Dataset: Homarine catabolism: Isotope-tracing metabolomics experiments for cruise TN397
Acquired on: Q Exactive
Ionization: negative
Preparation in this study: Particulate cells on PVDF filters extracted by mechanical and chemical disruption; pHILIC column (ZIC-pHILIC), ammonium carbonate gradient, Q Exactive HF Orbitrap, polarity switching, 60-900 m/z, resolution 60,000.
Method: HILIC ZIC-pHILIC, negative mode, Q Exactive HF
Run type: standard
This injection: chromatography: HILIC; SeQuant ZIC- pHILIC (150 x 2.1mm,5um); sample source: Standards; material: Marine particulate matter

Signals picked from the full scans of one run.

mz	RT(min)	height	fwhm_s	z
243.0999	12.62	5.9e4	32	-
121.0590	12.62	5.7e4	9	-
109.0509	12.62	5.2e4	22	-
135.9700	12.63	5.8e4	58	-
199.0621	12.63	4.9e4	20	-
76.0028	12.65	2.3e5	44	-
94.0035	12.65	1.3e5	28	-
132.0193	12.65	7.9e4	24	-
210.9861	12.65	5.9e4	9	-
153.0297	12.65	5.4e4	23	-
100.0393	12.66	1.3e5	60	-
225.0891	12.66	9.5e4	9	-
132.0386	12.66	5.9e4	21	-
237.0891	12.66	5.9e4	19	-
125.0710	12.66	5.7e4	11	-
117.0181	12.68	1.7e5	30	-
61.0011	12.70	3.8e5	6	-
207.9769	12.70	1.1e5	10	-
137.0540	12.70	6.6e4	41	-
117.9277	12.70	5.1e4	12	-
176.0823	12.74	6.3e4	41	-
117.0198	12.76	8.0e4	12	-
180.0773	12.76	5.1e4	24	-
173.0462	12.77	1.5e5	35	-
237.0550	12.77	1.4e5	17	-
82.9598	12.77	5.8e4	185	-
112.0029	12.77	5.4e4	14	-
115.0037	12.77	4.3e4	17	-
628.0453	12.77	3.8e4	7	-
213.0735	12.79	8.3e4	6	-
213.0890	12.79	8.1e4	6	-
302.5337	12.80	3.1e5	12	2
108.0444	12.80	5.4e4	38	-
92.0130	12.80	4.0e4	13	-
119.0478	12.80	3.6e4	12	-
162.0665	12.82	3.0e5	31	-
148.0620	12.82	8.1e4	30	-
158.0351	12.82	5.7e4	44	-
176.0459	12.82	4.8e4	17	-
117.0448	12.83	7.2e4	47	-
155.0355	12.83	5.4e4	24	-
158.0544	12.83	4.8e4	15	-
136.0143	12.83	4.7e4	6	-
135.0384	12.83	4.1e4	10	-
61.0274	12.85	7.8e4	6	-
157.0114	12.85	5.3e4	36	-
125.0710	12.85	4.4e4	8	-
80.0242	12.85	4.0e4	7	-
214.0810	12.87	1.0e5	11	-
61.0359	12.88	1.1e5	22	-
147.0300	12.90	6.9e4	59	-
112.0141	12.90	5.5e4	21	-
164.0652	12.90	4.7e4	17	-
168.9901	12.91	1.5e5	16	-
84.0443	12.91	5.6e4	58	-
88.0393	12.91	5.4e4	10	-
99.0553	12.91	5.3e4	13	-
123.0666	12.91	5.1e4	23	-
165.0407	12.91	4.9e4	19	-
93.0196	12.91	4.6e4	18	-
61.0174	12.93	4.0e5	6	-
78.9579	12.93	7.7e4	19	-
176.0823	12.93	5.4e4	13	-
141.0661	12.94	4.7e4	6	-
187.0732	12.96	4.0e4	18	-
221.0601	12.97	2.8e5	19	-
61.0268	12.97	1.0e5	15	-
91.0389	12.97	4.7e4	83	-
115.0057	12.97	4.5e4	48	-
173.9568	12.97	4.5e4	19	-
363.0788	12.99	6.9e4	11	-
135.9699	12.99	5.7e4	21	-
61.0063	12.99	5.2e4	10	-
82.0480	12.99	5.1e4	12	-
61.0100	12.99	4.8e4	7	-
123.0302	12.99	4.3e4	13	-
61.0016	13.00	2.8e5	3	-
125.0711	13.04	5.2e4	6	-
68.0242	13.04	5.1e4	6	-
215.0096	13.04	4.4e4	12	-
101.0597	13.05	2.3e5	58	-
100.9845	13.05	1.4e5	69	-
122.0713	13.08	6.2e4	18	-
159.0302	13.08	5.2e4	12	-
135.0191	13.08	5.0e4	23	-
192.9720	13.08	4.1e4	7	-
108.0322	13.08	4.1e4	13	-
127.0140	13.08	3.6e4	5	-
61.0174	13.11	3.6e5	5	-
122.9747	13.11	9.6e4	18	-
137.9396	13.11	4.0e4	23	-
61.0050	13.13	7.5e4	9	-
245.0219	13.13	3.7e4	5	-
61.0012	13.16	4.1e5	6	-
245.0139	13.16	6.9e4	14	-
103.0025	13.16	4.9e4	17	-
82.0399	13.19	4.3e5	5	-
93.0002	13.19	5.7e4	20	-
237.0891	13.19	4.6e4	12	-
167.0568	13.19	4.5e4	5	-
122.0237	13.22	3.8e5	16	-
244.0214	13.22	9.8e4	36	-
61.0273	13.22	8.5e4	6	-
221.9718	13.24	2.8e5	14	-
205.0727	13.24	4.2e4	11	-
166.0139	13.25	9.0e4	18	-
114.0550	13.25	5.9e4	9	-
61.0367	13.27	5.3e4	10	-
99.0553	13.27	4.9e4	42	-
152.9703	13.27	4.6e4	17	-
115.0026	13.28	4.4e4	12	-
108.0322	13.28	4.0e4	6	-
205.9943	13.30	4.9e4	14	-
147.0301	13.30	4.6e4	14	-
169.0977	13.30	3.6e4	6	-
77.9684	13.31	3.6e4	8	-
154.0613	13.33	5.3e4	9	-
159.0303	13.33	4.9e4	18	-
82.5025	13.33	4.4e4	11	-
111.0553	13.36	3.5e5	59	-
229.0117	13.36	3.0e5	15	-
183.0670	13.36	8.4e4	44	-
158.0351	13.36	5.4e4	33	-
93.0190	13.36	5.2e4	14	-
61.9981	13.37	1.2e5	29	-
133.0132	13.37	7.5e4	11	-
214.0801	13.42	9.6e4	51	-
61.0361	13.44	1.0e5	24	-
61.0269	13.44	1.0e5	16	-
226.9049	13.44	4.0e4	7	-
122.0349	13.45	4.4e5	18	-
132.9834	13.45	3.4e5	71	-
93.0276	13.47	5.3e4	19	-
177.0411	13.47	5.2e4	12	-
155.0355	13.47	4.7e4	9	-
61.0049	13.48	5.0e4	6	-
131.0434	13.48	4.3e4	6	-
98.9657	13.50	1.8e5	13	-
141.0659	13.50	6.5e4	15	-
200.0574	13.50	6.5e4	14	-
143.0353	13.50	5.0e4	16	-
100.0029	13.51	7.5e4	32	-
188.0573	13.51	6.9e4	40	-
78.9177	13.51	5.9e4	41	-
243.0997	13.51	5.9e4	10	-
151.0505	13.51	5.2e4	20	-
93.0002	13.51	4.9e4	24	-
176.0823	13.51	4.6e4	14	-
229.0843	13.51	4.2e4	6	-
112.0029	13.51	3.7e4	5	-
132.9833	13.53	3.4e5	6	-
268.1041	13.53	7.3e4	10	-
237.0890	13.53	4.5e4	7	-
124.0505	13.54	2.9e5	4	-
76.9902	13.54	2.6e5	77	-
143.1068	13.54	1.6e5	78	-
164.0822	13.54	9.2e4	19	-
115.0291	13.54	7.9e4	26	-
199.0734	13.54	5.0e4	42	-
96.0444	13.54	4.9e4	44	-
94.9631	13.54	4.5e4	7	-
239.1057	13.54	4.4e4	15	-
199.1700	13.54	4.2e4	18	-
88.0393	13.54	3.8e4	16	-
256.9467	13.54	3.8e4	11	-
146.0544	13.56	8.4e4	29	-
117.0447	13.56	6.2e4	44	-
93.0334	13.57	2.9e5	331	-
204.0886	13.57	7.1e4	25	-
192.9719	13.57	5.1e4	23	-
199.0620	13.57	5.0e4	21	-
165.0407	13.57	3.9e4	17	-
211.9122	13.59	4.1e4	11	-
206.1032	13.59	3.8e4	7	-
103.0026	13.59	3.6e4	12	-
117.0032	13.60	5.5e4	23	-
134.0462	13.60	5.5e4	32	-
110.0349	13.62	4.6e5	17	-
76.9869	13.62	4.4e5	4	-
124.0506	13.62	4.2e5	45	-
97.0396	13.62	3.4e5	84	-
149.0460	13.62	2.6e5	30	-
161.0461	13.62	2.0e5	12	-
152.0457	13.62	1.7e5	17	-
161.0825	13.62	1.4e5	13	-
107.0369	13.62	1.3e5	27	-
158.0464	13.62	1.1e5	19	-
205.0727	13.62	8.7e4	9	-
147.0303	13.62	8.6e4	5	-
148.0620	13.62	7.7e4	50	-
179.0568	13.62	7.6e4	8	-
97.0032	13.62	7.4e4	17	-
169.0512	13.62	7.0e4	51	-
149.0541	13.62	6.3e4	19	-
180.0773	13.62	6.1e4	12	-
115.0138	13.62	5.8e4	71	-
167.0567	13.62	5.6e4	19	-
85.0032	13.62	5.6e4	10	-
162.0301	13.62	5.5e4	17	-
241.0843	13.62	4.9e4	9	-
